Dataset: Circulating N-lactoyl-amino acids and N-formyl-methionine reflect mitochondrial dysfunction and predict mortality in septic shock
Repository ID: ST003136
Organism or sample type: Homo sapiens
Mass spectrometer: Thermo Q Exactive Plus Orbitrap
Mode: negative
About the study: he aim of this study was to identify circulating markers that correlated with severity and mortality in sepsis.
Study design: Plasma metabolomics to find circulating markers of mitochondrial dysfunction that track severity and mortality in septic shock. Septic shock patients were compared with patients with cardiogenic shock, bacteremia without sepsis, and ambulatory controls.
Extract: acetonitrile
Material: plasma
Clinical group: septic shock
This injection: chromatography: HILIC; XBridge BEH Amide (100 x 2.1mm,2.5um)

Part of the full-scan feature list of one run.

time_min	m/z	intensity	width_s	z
3.34	181.051	5.8e7	10	1
3.34	385.151	3.3e7	9	1
3.34	255.135	2.1e7	15	1
3.34	121.030	6.5e6	10	1
3.34	176.039	3.0e6	23	1
3.34	197.046	2.8e6	9	1
3.34	239.093	2.8e6	10	1
3.34	190.054	2.5e6	22	1
3.34	440.139	1.7e6	12	1
3.36	94.925	5.2e6	20	-
3.36	414.096	1.3e6	12	1
3.38	346.092	1.8e6	8	1
3.40	281.055	4.0e7	8	1
3.40	310.116	1.3e6	8	1
3.42	245.078	1.5e6	8	1
3.44	157.037	5.0e6	8	1
3.46	305.055	5.6e6	9	1
3.52	619.289	2.6e6	6	1
3.52	151.040	1.9e6	26	1
3.54	215.015	1.7e6	9	1
3.56	309.102	1.4e7	6	1
3.60	124.991	2.9e6	8	1
3.60	183.052	2.5e6	9	1
3.60	325.093	1.8e6	6	1
3.62	385.151	4.2e7	6	1
3.62	243.135	1.2e7	6	1
3.62	180.053	2.6e6	7	1
3.62	263.628	2.2e6	6	2
3.62	350.088	1.7e6	6	-
3.62	528.264	1.4e6	7	1
3.64	241.120	6.1e7	5	1
3.64	159.103	3.2e6	5	-
3.64	128.035	1.4e6	7	-
3.65	102.020	2.4e6	7	1
3.67	263.104	1.2e9	5	1
3.67	299.081	4.8e7	5	1
3.67	145.062	3.8e7	6	1
3.67	168.030	1.6e7	6	1
3.67	264.101	8.0e6	5	-
3.67	230.023	7.6e6	10	1
3.67	261.008	5.9e6	5	1
3.67	150.056	5.0e6	6	1
3.67	242.997	4.5e6	5	-
3.67	127.051	4.4e6	6	1
3.67	527.215	3.2e6	3	-
3.67	128.035	2.9e6	5	1
3.67	302.114	2.9e6	5	1
3.67	75.009	2.6e6	10	-
3.67	505.115	2.1e6	6	1
3.67	245.093	1.5e6	6	-
3.67	258.992	1.3e6	5	-
3.69	311.071	1.5e8	6	1
3.69	283.083	1.2e8	5	1
3.69	182.028	9.2e7	5	1
3.69	319.059	7.0e6	5	1
3.69	89.025	6.1e6	17	1
3.69	180.013	5.3e6	6	-
3.69	245.013	5.1e6	5	1
3.69	273.008	4.9e6	7	-
3.69	347.047	4.3e6	7	1
3.69	309.055	3.7e6	6	-
3.69	357.083	3.7e6	6	1
3.69	138.002	3.1e6	5	-
3.69	167.035	2.8e6	6	-
3.69	107.050	2.5e6	5	-
3.69	313.093	2.3e6	6	1
3.69	166.018	1.6e6	6	-
3.69	175.025	1.6e6	7	-
3.71	124.991	6.5e7	5	1
3.71	103.040	4.2e7	5	1
3.71	246.992	3.1e7	5	-
3.71	106.059	3.0e7	5	1
3.71	197.068	2.9e7	10	1
3.71	167.046	8.7e6	5	-
3.71	224.057	5.1e6	5	1
3.71	300.040	4.8e6	6	1
3.71	449.112	4.5e6	3	1
3.71	196.048	4.2e6	5	-
3.71	92.035	4.0e6	13	-
3.71	221.111	3.1e6	3	-
3.71	93.997	2.6e6	3	-
3.71	102.020	2.3e6	6	1
3.71	231.992	2.1e6	3	-
3.71	275.023	2.1e6	5	-
3.71	259.987	1.7e6	3	-
3.71	255.233	1.7e6	19	1
3.71	214.077	1.5e6	3	-
3.71	73.030	1.4e6	9	-
3.73	101.025	1.2e7	5	1
3.73	253.083	6.1e6	5	-
3.73	277.002	5.6e6	6	1
3.73	548.124	4.7e6	5	1
3.73	195.033	3.1e6	5	-
3.73	159.030	2.4e6	5	-
3.73	326.088	2.4e6	6	1
3.73	234.081	2.2e6	5	-
3.73	307.013	2.2e6	5	-
3.73	129.019	1.7e6	7	-
3.73	233.045	1.6e6	9	-
3.73	151.026	1.4e6	7	-
3.73	389.102	1.4e6	7	1
3.75	92.928	6.0e6	6	-
3.75	100.004	4.0e6	3	-
3.75	139.007	3.8e6	5	-
3.77	194.046	1.2e8	10	1
3.77	237.077	4.3e7	5	1
3.77	274.003	3.6e7	5	1
3.77	230.997	9.7e6	6	1
3.77	345.156	4.5e6	6	1
3.77	96.960	1.6e6	3	-
3.77	149.097	1.5e6	5	-
3.77	128.047	1.4e6	6	-
3.79	216.981	5.3e8	6	1
3.79	137.024	1.8e7	6	1
3.79	232.976	7.2e6	6	1
3.79	172.991	1.5e6	6	-
3.81	529.059	3.0e6	6	1
3.81	456.952	1.9e6	5	-
3.83	134.895	9.4e6	8	-
3.83	136.892	3.0e6	7	-
3.85	246.992	2.6e7	6	1
3.85	195.053	1.0e7	5	1
3.85	413.041	3.8e6	5	1
3.85	336.073	3.7e6	5	1
3.85	181.072	1.4e6	7	1
3.87	269.067	2.2e6	6	1
3.87	307.119	1.7e6	5	1
3.89	308.078	4.5e6	5	1
3.89	133.051	4.0e6	6	1
3.91	117.056	3.3e6	5	1
3.93	225.063	5.8e6	6	1
3.95	99.046	2.4e6	6	1
3.97	232.976	5.6e6	6	1
4.01	141.017	5.2e6	18	-
4.01	230.997	3.6e6	6	1
4.01	300.040	2.8e6	6	1
4.03	155.010	3.0e6	5	1
4.03	111.020	2.4e6	5	-
4.03	227.104	1.7e6	5	-
4.05	203.083	1.1e7	6	1
4.05	188.057	3.9e6	6	-
4.07	216.981	3.1e7	5	1
4.07	349.017	1.2e7	5	1
4.07	137.024	7.2e6	5	1
4.07	350.001	3.0e6	5	1
4.07	165.019	1.5e6	5	-
4.09	274.003	5.3e7	5	1
4.09	257.035	3.1e6	5	1
4.09	92.031	3.1e6	5	-
4.09	570.995	1.9e6	5	-
4.09	295.984	1.7e6	6	1
4.11	89.025	6.2e8	6	1
4.11	190.052	3.3e7	8	1
4.11	187.042	2.3e7	8	1
4.11	193.062	1.2e7	8	-
4.11	189.056	8.3e6	7	1
4.11	186.046	5.8e6	8	-
4.11	261.007	5.1e6	6	1
4.11	192.066	2.9e6	7	1
4.11	182.066	2.6e6	5	-
4.11	87.009	2.1e6	7	-
4.11	179.056	1.9e6	6	-
4.11	343.067	1.7e6	6	1
4.11	204.048	1.6e6	7	1
4.13	92.035	5.3e8	7	1
4.13	164.072	3.2e7	7	1
4.13	90.028	1.9e7	6	-
4.15	103.040	5.6e7	5	1
4.15	105.047	2.6e7	3	1
4.15	391.028	1.0e7	5	1
4.15	279.099	8.4e6	5	1
4.15	201.058	4.4e6	6	1
4.15	158.082	4.2e6	5	1
4.15	204.068	3.3e6	6	-
4.15	215.033	1.8e6	8	1
4.15	203.064	1.7e6	6	-
4.15	206.074	1.5e6	6	-
4.19	152.035	2.0e6	3	-
4.23	92.035	1.4e8	7	-
4.23	189.041	3.4e7	5	1
4.23	103.040	1.5e7	5	-
4.23	163.061	2.6e6	7	1
4.23	383.192	1.5e6	5	1
4.25	130.087	6.9e7	6	1
4.25	131.091	4.5e6	6	1
4.25	339.166	1.4e6	5	1
4.26	269.055	1.6e6	5	1
4.28	130.051	1.4e7	5	1
4.28	88.041	3.7e6	5	-
4.28	135.068	1.9e6	5	-
4.30	243.062	2.6e7	7	1
4.30	379.034	5.3e6	5	1
4.30	356.099	2.6e6	5	1
4.30	153.031	1.3e6	7	1
4.32	372.076	3.5e6	5	1
4.34	325.096	4.2e6	6	1
4.36	183.016	1.2e7	8	1
4.36	312.109	3.1e6	5	1
4.36	223.061	2.1e6	6	1
4.36	218.103	1.7e6	5	1
